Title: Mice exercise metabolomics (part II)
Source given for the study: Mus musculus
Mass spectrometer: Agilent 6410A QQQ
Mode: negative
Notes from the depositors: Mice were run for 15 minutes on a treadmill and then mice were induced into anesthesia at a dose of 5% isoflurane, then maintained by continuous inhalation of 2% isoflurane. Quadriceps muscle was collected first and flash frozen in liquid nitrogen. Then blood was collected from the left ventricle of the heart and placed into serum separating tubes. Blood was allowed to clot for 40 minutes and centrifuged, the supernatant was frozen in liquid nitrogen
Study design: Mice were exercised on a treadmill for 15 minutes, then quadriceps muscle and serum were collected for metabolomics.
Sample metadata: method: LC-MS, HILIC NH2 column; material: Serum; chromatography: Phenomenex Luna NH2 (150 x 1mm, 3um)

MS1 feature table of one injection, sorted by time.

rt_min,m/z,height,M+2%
7.02,449.241,1.7e3,-
7.02,433.233,1.5e3,-
7.02,451.238,1.4e3,-
7.02,277.136,1.2e3,-
7.04,415.234,1.4e3,-
7.04,357.005,1.2e3,-
7.06,299.161,1.4e3,-
7.06,201.084,1.4e3,-
7.07,143.080,1.3e3,-
7.07,521.279,1.3e3,-
7.07,477.260,1.3e3,-
7.09,387.208,1.7e3,-
7.09,145.056,1.4e3,-
7.11,375.187,1.9e3,-
7.11,115.047,1.3e3,-
7.11,487.271,1.3e3,-
7.11,213.191,1.3e3,-
7.12,185.094,1.8e3,-
7.12,259.126,1.7e3,-
7.12,463.236,1.7e3,-
7.12,329.164,1.5e3,-
7.12,505.273,1.4e3,-
7.14,481.245,1.5e3,-
7.14,521.270,1.2e3,-
7.16,347.178,2.1e3,-
7.16,315.156,1.6e3,-
7.16,377.202,1.4e3,-
7.16,299.171,1.3e3,-
7.17,359.186,1.7e3,-
7.17,351.224,1.7e3,-
7.17,318.158,1.3e3,-
7.17,287.124,1.3e3,-
7.17,539.281,1.2e3,-
7.19,361.192,2.0e3,-
7.19,289.132,1.6e3,-
7.19,503.268,1.2e3,-
7.21,241.118,2.1e3,-
7.21,405.211,1.6e3,-
7.21,491.277,1.2e3,-
7.21,136.994,1.2e3,-
